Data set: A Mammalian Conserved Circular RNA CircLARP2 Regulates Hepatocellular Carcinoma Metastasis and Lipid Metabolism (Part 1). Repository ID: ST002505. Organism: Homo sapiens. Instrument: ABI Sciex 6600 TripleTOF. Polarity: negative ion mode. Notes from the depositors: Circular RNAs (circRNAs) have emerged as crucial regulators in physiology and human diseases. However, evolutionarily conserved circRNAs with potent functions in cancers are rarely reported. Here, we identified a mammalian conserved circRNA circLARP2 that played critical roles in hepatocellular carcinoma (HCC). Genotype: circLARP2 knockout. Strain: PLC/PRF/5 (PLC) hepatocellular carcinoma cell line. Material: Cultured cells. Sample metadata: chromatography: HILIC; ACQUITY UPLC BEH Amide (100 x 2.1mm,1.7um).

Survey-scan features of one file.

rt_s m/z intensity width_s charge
32 225.0088 1.5e3 6 -
33 121.0283 8.3e3 3 -
33 267.2345 6.2e3 2 -
33 79.9570 6.2e3 6 -
33 327.2294 5.8e3 3 -
33 282.3841 5.4e3 3 -
33 511.2734 3.8e3 2 -
33 590.5222 3.5e3 3 -
33 457.2289 2.8e3 3 -
33 95.9502 2.2e3 9 -
33 153.9793 1.4e3 5 -
34 269.2469 8.6e3 3 -
34 385.2523 8.4e3 3 -
34 451.2765 4.7e3 6 -
34 368.2428 4.4e3 5 -
34 183.1376 3.5e3 7 -
34 209.1537 2.8e3 5 -
34 323.2290 2.7e3 3 -
34 570.4625 2.5e3 5 -
34 211.1349 2.4e3 7 -
34 93.0324 1.5e3 3 -
34 125.8997 1.2e3 9 -
35 185.1579 5.6e3 7 -
35 237.1085 5.1e3 5 -
35 750.5441 3.5e3 6 -
35 61.0178 3.3e3 10 -
35 375.1772 2.2e3 5 -
35 853.5723 1.1e3 3 -
35 748.5327 8.9e3 4 -
35 847.5887 8.3e3 5 1
35 762.5250 6.4e3 6 1
35 772.5266 5.3e3 5 -
35 738.5098 4.1e3 3 -
35 768.5499 3.9e3 4 -
35 723.5173 3.4e3 3 -
35 728.5618 3.0e3 3 -
35 864.5801 2.5e3 3 -
35 720.4990 2.1e3 3 -
35 760.5297 1.8e3 4 -
35 515.4315 1.6e3 8 -
35 698.5201 1.6e3 3 -
35 673.4907 1.3e3 3 1
36 714.5100 8.8e3 3 -
36 766.5315 5.8e3 4 -
36 688.4926 4.8e3 5 -
36 788.5242 4.1e3 5 -
36 740.5215 3.6e3 3 -
36 700.5325 3.5e3 4 -
36 690.5069 3.0e3 5 -
36 726.5527 2.0e3 5 -
36 555.2762 1.7e3 3 -
36 780.5568 1.4e3 5 -
36 167.9295 1.1e3 7 -
37 509.2836 5.1e3 3 -
37 141.0140 2.3e3 3 -
37 860.6093 2.1e3 3 1
37 870.5414 1.4e3 5 -
37 301.1589 2.8e3 3 -
37 888.6328 2.7e3 4 1
37 367.1158 1.6e3 4 -
38 428.1101 6.2e3 3 -
38 765.5511 5.9e3 5 -
38 759.5749 1.9e3 5 -
38 453.9955 1.2e3 8 -
39 221.0100 4.3e3 5 -
39 265.0104 3.9e3 9 -
39 737.5265 2.5e3 3 -
39 673.5234 1.5e3 3 -
39 734.5534 1.1e3 5 -
39 214.0318 6.1e3 5 -
39 831.6228 4.3e3 3 -
39 659.5166 3.3e3 4 -
39 763.5496 2.7e3 3 -
39 736.5082 2.2e3 4 -
39 128.6576 1.8e3 3 -
39 239.0640 1.6e3 8 -
39 667.0753 1.1e3 7 -
40 63.9916 8.1e3 7 -
40 353.2023 1.4e3 11 -
40 297.1537 1.2e3 13 -
40 62.3733 1.2e3 7 -
40 253.2177 4.4e3 5 -
40 368.2402 2.6e3 5 -
40 187.0089 2.2e3 11 -
40 561.4842 2.0e3 4 1
40 185.0276 2.0e3 7 -
40 207.0101 1.7e3 5 -
40 747.1015 1.5e3 8 -
40 274.1297 1.3e3 7 -
40 434.2358 1.1e3 5 -
41 241.2175 5.9e3 5 -
41 221.0141 5.8e3 7 -
41 279.2307 5.7e3 9 -
41 340.2053 4.8e3 4 -
41 62.9860 3.5e3 9 -
41 311.1678 2.7e3 16 -
41 429.0161 2.6e3 11 1
41 134.8945 1.9e3 7 -
41 227.9943 1.3e3 12 -
41 541.0161 1.0e3 4 -
42 146.9655 9.0e3 16 -
42 365.2661 2.5e3 9 -
42 533.4607 1.6e3 6 -
42 453.0626 1.1e3 4 -
42 575.0865 1.1e3 3 -
42 204.9804 6.3e3 6 -
42 213.1848 4.2e3 3 -
42 339.2007 4.0e3 8 -
42 171.0103 3.2e3 5 -
42 472.0106 2.7e3 7 -
42 311.2934 2.0e3 7 -
42 393.0448 2.0e3 5 -
42 495.2818 1.7e3 6 -
42 116.0697 1.7e3 5 -
42 113.9866 1.4e3 4 -
42 225.1851 1.4e3 3 -
42 149.0209 1.1e3 9 -
43 564.3437 8.3e3 7 -
43 196.0114 3.0e3 14 -
43 435.3109 2.3e3 9 -
43 114.9324 1.8e3 6 -
43 747.0835 1.4e3 11 -
43 188.0475 1.3e3 5 -
43 375.2491 1.3e3 6 -
43 332.0722 1.2e3 3 -
43 419.3338 1.0e3 5 -
44 388.2529 6.1e3 5 -
44 277.1782 5.8e3 5 -
44 273.6291 2.9e3 9 -
44 144.0443 2.9e3 16 -
44 93.0340 2.1e3 9 -
44 159.0623 1.9e3 5 -
44 523.0982 1.8e3 7 -
44 613.5466 1.4e3 6 -
44 368.2485 1.2e3 4 -
44 265.0762 1.1e3 7 -
44 137.0231 3.0e3 8 -
44 407.2801 2.9e3 11 -
44 325.1857 2.8e3 11 1
44 259.1155 2.2e3 5 -
44 242.1772 2.0e3 11 -
44 152.0350 1.7e3 9 -
44 323.2165 1.4e3 4 -
44 186.1588 1.4e3 5 -
44 280.2354 1.1e3 5 -
44 156.9967 1.1e3 5 -
45 263.0227 5.1e3 7 1
45 183.1394 3.7e3 17 -
45 269.2129 2.5e3 8 -
45 463.3750 1.5e3 4 -
45 197.1553 1.5e3 5 -
45 395.2760 1.4e3 8 -
45 253.1431 1.2e3 6 -
45 374.0673 1.2e3 5 -
45 165.0188 1.1e3 5 -
46 515.4322 4.6e3 7 1
46 393.2759 4.2e3 9 -
46 155.0610 2.0e3 17 -
46 357.0579 1.9e3 7 -
46 250.1443 1.7e3 28 -
46 379.2182 1.6e3 11 -
46 122.0320 1.5e3 13 -
46 289.1041 1.5e3 5 -
46 419.3223 1.5e3 4 -
46 107.0494 1.4e3 5 -
46 386.0676 1.3e3 10 -
46 362.2357 1.3e3 7 -
46 435.3421 2.6e3 10 -
46 240.1309 2.0e3 4 -
46 253.2173 1.9e3 7 -
46 340.2098 1.5e3 3 -
46 117.9294 1.4e3 15 -
46 169.1235 1.3e3 6 -
46 166.0537 1.1e3 5 -
46 231.9439 1.0e3 12 -
46 165.0553 1.0e3 5 -
47 309.1679 6.9e3 11 1
47 156.6368 3.1e3 5 -
47 183.0054 1.4e3 25 -
47 215.0820 1.3e3 3 -
47 297.2405 1.2e3 7 -
48 356.0648 5.3e3 9 -
48 248.9724 2.7e3 34 -
48 376.0292 1.7e3 7 -
48 139.9920 1.0e3 5 -
48 144.1105 1.7e3 11 -
48 172.0399 1.3e3 4 -
49 440.0413 1.8e3 7 -
49 213.1501 1.5e3 16 -
49 359.2046 1.1e3 4 -
50 114.9348 1.9e3 25 -
50 141.0175 1.6e3 13 -
50 323.2297 1.4e3 5 -
50 390.2939 1.3e3 5 -
50 746.5098 1.1e3 5 -
50 99.9249 3.9e3 70 -
50 505.0961 2.8e3 5 -
50 213.1831 1.2e3 4 -
50 182.0461 1.2e3 8 -
51 180.0655 1.6e3 8 -
